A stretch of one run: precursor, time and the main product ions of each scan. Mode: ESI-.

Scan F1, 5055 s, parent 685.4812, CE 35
255.2631 | 350 / 256.3215 | 176 / 279.2793 | 1000 / 280.3213 | 422 / 423.3398 | 69 / 424.2335 | 99 / 448.3521 | 55 / 640.0350 | 49 / 668.2204 | 114.

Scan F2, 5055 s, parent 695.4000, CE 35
431.5001 | 48 / 441.3160 | 178 / 459.3458 | 43 / 463.2700 | 68 / 501.1807 | 269 / 630.9465 | 1000 / 651.2244 | 53 / 677.3115 | 154.

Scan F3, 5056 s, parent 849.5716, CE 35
277.3370 | 266 / 307.3199 | 1000 / 348.9309 | 96 / 372.8383 | 43 / 511.3889 | 43 / 541.5906 | 62 / 543.3499 | 60 / 579.0045 | 144 / 593.5557 | 43 / 639.1255 | 55 / 655.4352 | 84 / 675.3072 | 84 / 701.5444 | 52 / 713.4075 | 43 / 719.1359 | 96 / 733.4815 | 124 / 737.0786 | 66 / 746.7908 | 58 / 759.1890 | 200 / 763.7667 | 84 / 764.4000 | 113 / 769.7742 | 65 / 787.5945 | 62 / 791.9587 | 58 / 803.3269 | 553 / 805.2664 | 82 / 813.3332 | 207 / 828.9520 | 102.

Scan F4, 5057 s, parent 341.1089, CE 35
101.0591 | 91 / 112.9314 | 132 / 118.9518 | 149 / 124.8803 | 54 / 130.9575 | 50 / 143.0008 | 247 / 149.0583 | 41 / 161.0525 | 272 / 178.9797 | 1000 / 183.0779 | 309 / 184.0550 | 291 / 185.1098 | 103 / 257.0183 | 44 / 281.0890 | 67 / 294.9862 | 106 / 296.7266 | 82 / 297.3696 | 333 / 313.2277 | 46 / 322.3848 | 198 / 323.2904 | 688 / 324.3597 | 65 / 325.1824 | 94 / 337.1574 | 54.

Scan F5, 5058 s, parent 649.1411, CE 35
433.4966 | 46 / 501.1808 | 48 / 603.1939 | 60 / 604.4625 | 124 / 606.1521 | 1000 / 614.6960 | 41 / 631.4934 | 188.

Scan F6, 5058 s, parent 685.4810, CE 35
255.2547 | 208 / 279.3132 | 1000 / 280.3264 | 504 / 423.3399 | 108 / 642.4299 | 43.

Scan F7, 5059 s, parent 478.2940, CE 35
140.1147 | 42 / 173.8440 | 62 / 210.7563 | 52 / 214.0483 | 361 / 224.9847 | 56 / 226.2216 | 49 / 239.9691 | 61 / 279.1242 | 61 / 306.3766 | 45 / 308.9796 | 42 / 344.1437 | 71 / 347.0040 | 72 / 358.2001 | 78 / 362.7123 | 56 / 365.3751 | 92 / 379.2336 | 47 / 393.0529 | 98 / 393.9913 | 52 / 403.9771 | 59 / 407.2518 | 170 / 434.2532 | 129 / 435.2255 | 141 / 460.3561 | 304 / 461.2467 | 143 / 462.5150 | 1000.

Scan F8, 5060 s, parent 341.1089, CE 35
100.9441 | 117 / 112.9752 | 139 / 119.0185 | 110 / 143.0338 | 110 / 160.9517 | 242 / 178.9699 | 1000 / 183.0603 | 163 / 184.0391 | 326 / 184.9882 | 62 / 253.1840 | 41 / 281.2666 | 47 / 295.2092 | 82 / 296.8127 | 164 / 322.1332 | 120 / 323.2196 | 652 / 325.2761 | 237.

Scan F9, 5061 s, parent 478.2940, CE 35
281.3027 | 1000.

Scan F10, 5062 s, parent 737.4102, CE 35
277.3091 | 106 / 307.1833 | 110 / 477.4697 | 77 / 483.3071 | 244 / 501.3801 | 685 / 519.3145 | 429 / 525.5241 | 47 / 593.3203 | 151 / 611.4689 | 40 / 621.3225 | 1000 / 639.3146 | 69 / 652.1552 | 52 / 679.5909 | 137 / 683.2657 | 50 / 691.0447 | 150 / 693.6469 | 135 / 701.3646 | 231 / 709.3298 | 187 / 719.2486 | 431 / 720.1097 | 83.

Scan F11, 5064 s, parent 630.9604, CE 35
219.2399 | 186 / 230.8110 | 134 / 269.0698 | 238 / 278.7809 | 97 / 280.9902 | 764 / 286.1579 | 108 / 319.0896 | 409 / 322.0750 | 122 / 331.1338 | 974 / 341.2408 | 141 / 381.0432 | 889 / 381.8791 | 375 / 431.1290 | 158 / 433.4510 | 189 / 454.7242 | 103 / 467.1252 | 89 / 479.4288 | 98 / 546.4819 | 216 / 555.3919 | 106 / 563.3428 | 1000 / 573.0417 | 111 / 585.1400 | 186 / 594.2690 | 275 / 595.5425 | 102 / 597.7564 | 127 / 612.4337 | 591 / 613.3200 | 225 / 616.9106 | 99.

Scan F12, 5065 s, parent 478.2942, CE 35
281.2641 | 1000.

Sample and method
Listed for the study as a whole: Petroselinum crispum, blank sample
Instrument: LTQ-FT (Thermo Fisher Scientific)
Run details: tissue: shoot; organism: Petroselinum crispum; cultivar: Paramount
Data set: LC-MS analysis of parsley
